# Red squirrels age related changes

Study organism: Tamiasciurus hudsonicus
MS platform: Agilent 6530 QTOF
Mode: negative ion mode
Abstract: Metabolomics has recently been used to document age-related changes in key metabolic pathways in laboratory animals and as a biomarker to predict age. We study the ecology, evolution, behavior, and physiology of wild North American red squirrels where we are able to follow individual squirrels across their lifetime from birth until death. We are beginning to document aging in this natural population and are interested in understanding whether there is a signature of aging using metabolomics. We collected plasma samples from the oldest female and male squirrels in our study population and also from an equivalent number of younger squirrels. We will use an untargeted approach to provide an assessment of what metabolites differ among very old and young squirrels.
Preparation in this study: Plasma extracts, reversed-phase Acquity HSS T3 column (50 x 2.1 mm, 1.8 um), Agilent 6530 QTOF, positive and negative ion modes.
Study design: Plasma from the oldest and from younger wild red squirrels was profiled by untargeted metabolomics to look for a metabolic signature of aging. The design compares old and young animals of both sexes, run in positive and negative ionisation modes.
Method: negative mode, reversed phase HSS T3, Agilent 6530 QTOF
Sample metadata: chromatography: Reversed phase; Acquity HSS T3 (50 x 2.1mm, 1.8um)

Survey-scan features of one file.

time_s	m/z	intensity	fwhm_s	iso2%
62	264.984	3.4e4	4	-
62	595.036	1.7e4	5	11
64	405.028	2.8e5	6	-
64	619.037	4.7e4	5	7
64	288.986	2.2e4	5	8
64	641.018	1.5e4	7	10
65	310.969	2.4e4	5	7
65	427.007	1.6e4	6	7
65	427.011	1.9e4	4	6
66	117.018	3.7e4	5	-
67	248.978	1.3e4	6	34
69	291.083	6.7e4	23	-
70	343.995	2.0e4	65	-
70	313.065	1.5e4	23	-
73	173.009	1.3e5	11	2
74	128.035	1.0e5	5	-
74	129.021	2.8e4	12	-
74	130.050	1.5e4	5	-
81	180.066	7.1e4	6	1
81	117.019	8.1e4	5	-
82	279.039	8.6e4	7	33
85	189.040	1.5e4	5	-
92	231.134	1.4e4	4	-
92	215.034	3.1e4	12	-
92	130.051	1.5e4	4	-
93	103.040	2.5e4	11	-
93	171.027	1.4e4	21	-
93	243.064	1.8e4	8	35
97	130.087	6.2e4	11	1
97	198.074	1.4e4	13	-
103	129.060	7.3e4	10	-
105	326.088	2.6e4	10	-
110	103.040	2.5e4	5	-
114	228.031	1.9e4	8	8
114	196.020	1.3e4	7	-
115	160.044	1.8e5	7	5
115	321.095	1.4e4	5	13
115	343.077	1.5e4	5	-
115	218.002	1.3e4	8	-
129	456.258	1.3e4	6	5
138	326.088	4.4e4	5	3
140	115.040	5.4e4	14	-
151	230.013	6.4e4	7	6
154	351.133	1.3e4	7	5
154	164.072	2.3e5	8	1
154	188.986	1.4e5	7	-
154	232.059	2.6e4	9	2
156	117.056	2.1e4	5	-
188	172.991	1.9e5	7	5
206	212.002	1.6e5	7	5
217	117.056	1.6e5	12	-
218	571.285	5.8e4	4	6
221	407.173	6.8e4	5	94
221	239.059	2.2e4	7	82
221	191.019	1.8e4	6	-
221	411.163	1.6e4	5	5
221	203.083	3.1e5	7	46
221	429.155	2.3e4	6	100
222	271.070	1.7e4	10	52
222	261.041	1.3e4	8	85
236	181.050	1.8e4	5	-
237	254.081	4.4e4	5	33
237	218.104	2.9e4	4	2
237	397.221	1.5e4	8	-
267	129.056	4.3e5	8	1
267	197.043	1.9e4	10	-
271	179.057	1.5e4	5	-
283	259.130	1.2e4	11	-
284	203.002	3.1e4	6	5
291	197.043	1.6e4	10	-
291	281.101	1.2e4	7	-
292	129.056	5.6e5	8	1
295	178.051	8.3e4	8	1
298	165.019	1.8e5	11	-
298	121.029	1.6e4	11	-
321	263.104	8.6e4	7	2
321	486.305	1.9e4	4	5
327	137.037	2.8e4	6	-
327	205.025	1.7e4	6	-
333	187.007	1.1e6	6	5
333	397.004	2.3e4	6	11
333	254.994	1.8e4	8	-
345	212.979	6.8e4	7	-
345	168.989	4.6e4	7	-
363	230.996	2.3e4	7	7
378	131.071	1.2e4	8	-
389	508.290	1.5e5	4	4
390	361.129	1.7e4	6	5
392	595.321	1.5e4	4	7
397	252.045	1.3e4	5	9
399	926.418	1.3e4	5	-
400	666.359	1.3e5	4	7
404	740.337	2.0e4	4	10
404	345.134	2.6e4	7	4
407	243.171	1.7e4	5	-
430	199.007	3.4e4	7	6
448	749.360	1.2e4	4	-
453	345.135	8.9e4	5	4
453	204.066	2.7e4	7	-
462	112.986	1.5e4	223	-
504	137.024	7.2e4	10	1
504	297.038	2.6e4	9	3
519	381.111	1.3e5	8	34
519	691.277	2.1e6	4	12
519	345.135	1.5e6	6	3
519	713.259	2.0e5	5	11
519	691.499	1.6e5	3	-
522	413.122	3.8e4	10	-
524	294.055	3.5e4	4	6
539	245.049	4.7e4	7	6
544	347.151	2.2e5	5	3
544	695.309	3.3e4	4	12
544	383.127	3.0e4	5	33
544	415.138	1.9e4	5	4
558	777.827	2.3e4	5	-
558	741.380	1.8e4	4	9
559	766.837	1.4e5	4	-
577	731.318	3.3e4	4	-
595	213.022	1.4e4	9	-
605	806.819	2.5e4	5	-
605	255.087	3.4e4	5	3
608	604.317	1.1e5	5	-
608	622.305	3.5e4	5	-
623	940.453	1.3e4	5	15
648	774.823	3.4e4	4	-
656	904.391	1.8e4	4	23
656	187.097	2.7e4	5	-
698	385.169	1.5e4	11	10
714	159.102	1.4e4	6	2
717	526.266	2.6e4	5	-
724	962.465	1.4e4	5	-
730	696.772	3.2e4	5	-
732	617.737	2.3e4	5	-
736	207.066	1.4e5	5	2
736	275.054	1.4e4	6	3
765	229.054	1.4e4	20	-
772	962.448	1.2e4	5	18
780	383.154	4.1e4	10	-
780	716.853	3.1e4	5	-
793	235.098	7.9e4	5	2
793	191.108	4.8e4	5	1
793	281.103	3.0e4	5	-
793	257.079	1.4e4	6	-
794	221.118	1.9e4	5	-
794	177.128	1.4e4	5	-
796	462.177	1.7e4	5	7
816	395.164	1.3e4	5	35
819	944.001	1.8e4	5	-
837	224.062	1.2e4	331	-
842	407.208	4.4e4	5	7
842	397.179	2.8e4	6	41
850	541.266	1.9e4	5	9
876	539.250	1.6e4	5	-
877	369.174	4.3e4	12	9
888	221.083	1.4e4	5	-
893	527.214	1.3e4	5	8
927	367.160	6.3e5	14	7
927	435.146	2.5e4	15	9
929	583.257	2.3e4	5	9
935	293.139	1.6e4	5	-
946	350.028	4.6e4	5	11
953	239.093	1.4e5	5	2
956	185.097	4.6e4	4	-
956	229.087	1.9e4	4	3
956	297.073	1.5e4	5	-
958	413.201	4.7e4	12	-
960	414.204	1.1e4	13	-
960	242.176	1.2e4	5	-
961	241.087	5.8e4	5	-
961	347.244	1.8e4	5	7
963	185.117	1.8e4	6	-
964	369.175	6.2e4	15	8
981	247.097	8.2e4	5	2
992	187.134	1.8e4	5	-
995	325.202	3.2e4	6	4
1004	325.202	3.1e4	5	4
1039	369.175	1.8e5	16	7
1049	397.206	9.1e4	13	-
1050	187.134	1.4e4	5	-
1052	194.082	4.8e4	6	2
1054	293.176	3.5e4	5	-
1062	329.234	5.8e4	5	3
1066	434.220	3.2e4	5	5
1071	329.233	6.1e4	5	3
1073	395.191	1.8e4	17	-
1075	448.307	4.8e4	4	6
1081	966.001	1.2e4	10	5
1082	541.338	1.3e4	5	9
1083	112.986	1.7e4	687	-
1092	329.234	3.4e4	5	4
1095	465.250	1.5e4	5	6
1102	369.175	1.4e4	24	-
1109	631.241	1.4e4	5	11
1129	499.292	1.7e4	5	7
1132	267.124	1.8e5	5	2
1132	505.209	1.6e4	5	-
1136	263.129	4.2e4	5	3
1140	329.234	6.4e4	7	7
1144	205.123	1.6e4	5	-
1144	541.339	2.3e4	5	8
1147	464.303	7.9e4	5	6
1153	511.291	2.6e4	5	8
1156	624.339	1.4e4	5	10
1169	437.291	1.2e4	5	7
1172	624.337	1.9e4	5	10
1177	613.359	1.5e4	5	-
1177	215.165	1.1e4	5	-
1181	525.344	1.2e5	4	6
1181	515.315	3.3e4	5	38
1182	335.223	3.3e4	6	4
1184	437.291	1.5e4	4	6
1193	615.246	2.1e4	5	9
1199	580.326	2.6e4	5	7
1199	277.146	9.0e4	4	-
1199	335.223	2.2e4	4	-
1200	757.491	4.3e4	3	14
1201	525.345	7.1e5	5	6
1201	515.316	1.5e5	5	36
1201	995.661	5.2e4	4	50
1207	335.223	3.6e4	5	-
1209	345.132	3.8e4	3	-
1210	498.290	2.8e4	11	12
1213	555.298	1.5e5	5	7
1213	638.220	6.8e4	6	15
1213	127.113	1.2e4	6	-
1213	277.146	9.3e6	6	3
1213	577.280	7.7e5	6	7
1213	877.414	1.0e5	7	15
1213	680.163	7.4e4	7	68
1213	871.396	5.1e4	6	16
1213	377.070	2.7e4	6	9
1213	134.037	2.6e4	6	-
1213	676.212	1.9e4	6	54
1213	922.337	1.9e4	6	46
1213	233.155	1.8e4	7	-
1213	889.386	1.2e4	6	45
1215	434.036	3.2e4	8	70
1215	396.044	3.4e4	8	35
1216	437.988	7.6e4	8	94
1216	335.103	2.9e4	12	33
1216	441.982	2.3e4	8	14
1220	507.225	1.5e5	5	6
1220	347.199	2.1e4	5	35
1220	529.207	1.6e4	5	8
1220	311.223	1.9e5	5	3
1226	221.155	1.6e4	5	-
1228	627.375	1.2e4	10	-
1229	516.294	2.6e4	5	7
1230	448.308	4.4e5	5	5
1230	897.620	2.6e4	4	20
1232	397.223	1.5e4	4	5
1236	407.281	2.7e4	5	5
1236	498.290	1.4e4	11	10
1238	481.281	2.3e4	4	7
1241	391.286	1.3e4	5	-
1242	437.291	2.4e4	5	6
1249	567.318	2.0e4	5	10
1249	130.944	1.3e4	147	-
1252	448.308	1.4e5	5	5
1256	966.001	1.3e4	11	-
1260	293.212	2.0e4	4	-
1260	241.181	1.2e4	4	-
1266	376.226	1.8e4	5	-
1267	293.212	2.4e4	5	-
1273	309.207	1.6e4	5	5
1277	315.254	3.2e4	4	-
1284	512.296	1.6e4	4	8
1287	271.228	1.9e4	4	-
1291	317.212	2.7e4	4	-
1291	343.192	1.2e4	3	-
1292	293.212	1.8e4	4	-
1295	295.228	9.6e5	4	3
1295	331.205	7.1e4	3	34
1295	363.216	3.6e4	4	4
1295	613.445	2.8e4	3	10
1295	353.187	1.6e4	4	35
1297	507.225	2.2e4	6	-
1298	447.276	3.5e4	3	9
1299	512.300	1.5e5	4	5
1299	502.271	2.0e4	4	33
1301	271.227	1.2e4	3	-
1302	311.223	1.2e5	4	3
1302	437.291	8.0e4	3	5
1302	333.205	1.2e4	4	-
1304	538.315	2.2e4	5	-
1306	297.153	6.5e4	22	-
1306	463.307	2.5e4	3	10
1306	487.327	1.4e4	3	9
1307	343.228	8.1e4	9	-
1308	391.286	1.0e5	4	4
1308	298.156	1.2e4	22	-
1308	562.315	3.7e4	6	8
1308	427.263	1.6e4	3	38
1309	431.317	1.5e4	4	-
1309	453.322	2.5e4	5	-
1309	379.233	1.6e4	4	-
1310	586.316	6.6e4	4	7
1310	378.242	6.1e4	4	-
1310	576.287	1.2e4	4	37
1310	199.170	1.2e4	3	-
1311	449.255	1.2e5	4	5
1313	297.242	4.1e4	7	4
1314	538.316	2.0e5	4	6
1314	528.287	3.2e4	4	35
1314	606.303	1.3e4	4	12
1316	812.544	2.0e4	3	28
1316	319.228	6.1e5	3	-
1316	321.243	9.8e4	6	-
1316	355.205	6.7e4	3	-
1316	453.322	3.5e4	3	8
1316	387.215	3.0e4	4	-
1316	357.209	2.9e4	3	15
1316	377.188	1.3e4	4	-
1316	661.444	1.2e4	3	-
1317	345.244	6.0e4	5	5
1317	475.307	2.1e4	4	-
1317	429.301	1.8e4	4	-
1319	481.353	1.5e4	6	12
1320	564.332	4.9e5	4	6
1320	554.303	6.6e4	4	36
1320	632.318	2.6e4	4	9
1322	588.332	1.6e5	3	6
1322	526.316	8.0e4	4	8
1322	476.279	5.2e4	3	-
1322	317.212	2.5e4	3	-
1322	612.331	2.2e4	4	10
1322	578.302	2.2e4	3	37
1324	500.280	6.5e4	3	6
1324	343.228	1.4e4	3	-
1324	524.279	2.1e4	3	-
1325	130.944	3.4e4	32	5
1325	100.934	2.5e4	31	-
1325	116.928	1.3e4	46	-
1326	297.243	2.3e4	4	-
1326	313.238	1.8e4	3	-
1326	363.254	1.7e4	3	-
1327	632.318	2.9e4	4	9
1327	225.185	2.1e4	3	-
1327	554.303	9.1e4	4	35
1328	564.332	1.0e6	4	6
1329	588.332	2.9e5	4	6
1329	612.330	3.9e4	4	-
1329	578.303	2.1e4	4	39
1330	476.280	2.5e5	3	5
1330	500.279	2.0e5	3	5
1330	524.279	7.6e4	3	-
1330	995.611	2.3e4	4	18
1331	971.611	1.6e4	3	13
1331	540.332	7.5e5	4	6
1332	530.303	7.2e4	4	35
1332	608.319	2.3e4	4	-
1332	452.279	2.7e4	3	-
1332	552.331	1.5e4	4	-
1333	299.259	4.5e4	5	3
1333	347.259	1.5e4	7	-
1334	590.347	4.3e4	3	8
1335	130.944	3.0e4	6	-
1336	321.243	1.2e4	4	-
1336	297.244	1.5e5	3	-
1337	530.303	9.6e4	7	34
1337	608.319	2.3e4	3	-
1337	614.346	1.6e4	3	-
1337	792.574	1.5e4	3	21
1338	540.332	1.3e6	6	6
1338	540.533	8.9e4	3	-
1339	526.295	2.5e4	3	7
1339	452.279	2.5e5	3	4
1339	400.213	1.9e4	3	-
1340	947.611	1.7e4	3	17
1340	275.201	1.3e4	4	-
1340	478.295	3.2e4	3	-
1341	590.347	1.2e5	3	6
1341	608.319	2.3e4	5	7
1341	502.294	2.2e4	3	-
1341	580.318	1.2e4	4	44
1342	481.352	2.0e4	4	-
1342	251.201	1.6e4	3	-
1343	365.269	1.8e4	4	-
1343	614.347	2.3e4	3	15
1344	463.342	2.3e4	11	-
1344	526.295	1.4e4	3	-
1345	634.335	2.7e4	6	-
1345	556.319	8.4e4	5	35
1346	566.348	9.2e5	5	6
1346	478.296	2.2e5	3	5
1348	297.243	2.4e4	3	-
1348	271.228	1.2e5	3	-
1348	483.369	2.1e4	6	-
1349	339.215	1.3e4	4	-
1350	227.202	1.7e5	3	2
1350	524.337	1.3e5	3	-
1350	295.190	2.6e4	3	-
1350	514.308	1.8e4	3	44
1350	273.208	1.7e4	2	-
1350	327.127	1.6e4	3	-
1350	538.335	1.5e4	2	-
1350	467.372	1.3e4	12	-
1350	477.391	1.2e4	2	-
1350	436.284	1.2e5	3	-
1350	616.362	2.3e4	3	9
